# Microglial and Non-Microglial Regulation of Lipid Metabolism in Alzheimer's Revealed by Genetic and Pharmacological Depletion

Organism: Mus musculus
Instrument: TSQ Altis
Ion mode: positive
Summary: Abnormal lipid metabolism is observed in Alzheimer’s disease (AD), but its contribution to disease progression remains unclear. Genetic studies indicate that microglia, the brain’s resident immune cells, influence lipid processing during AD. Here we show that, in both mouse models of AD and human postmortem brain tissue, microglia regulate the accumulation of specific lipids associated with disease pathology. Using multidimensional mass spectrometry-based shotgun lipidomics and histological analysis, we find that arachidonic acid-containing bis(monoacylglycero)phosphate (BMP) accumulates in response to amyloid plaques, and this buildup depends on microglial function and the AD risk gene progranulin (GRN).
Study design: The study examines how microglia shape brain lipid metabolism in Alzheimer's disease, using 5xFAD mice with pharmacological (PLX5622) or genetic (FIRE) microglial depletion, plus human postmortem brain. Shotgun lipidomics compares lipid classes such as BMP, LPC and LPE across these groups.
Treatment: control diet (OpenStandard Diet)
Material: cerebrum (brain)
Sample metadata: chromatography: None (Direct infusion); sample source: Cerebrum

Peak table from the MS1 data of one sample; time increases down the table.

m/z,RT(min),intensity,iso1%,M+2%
489.7,0.06,9.9e4,-,-
499.4,0.07,3.7e5,-,-
592.9,0.09,2.1e5,-,-
792.8,0.10,5.0e4,-,-
669.8,0.11,1.3e5,-,-
542.1,0.14,4.4e5,-,-
691.0,0.14,9.8e4,-,-
702.0,0.14,9.8e4,-,-
805.8,0.14,7.0e4,-,-
503.4,0.15,5.9e5,-,-
610.8,0.15,1.6e5,-,-
620.1,0.16,6.3e5,-,-
568.0,0.16,1.5e5,-,-
514.7,0.17,7.5e5,-,-
614.7,0.17,6.3e5,-,-
778.2,0.17,4.4e4,-,-
673.7,0.19,8.4e4,-,-
770.5,0.19,5.6e4,-,-
562.9,0.20,5.1e5,-,-
563.7,0.20,4.2e5,-,-
539.9,0.20,2.2e5,-,-
578.7,0.22,3.2e5,-,-
656.7,0.22,2.5e5,-,-
713.7,0.25,9.2e4,-,-
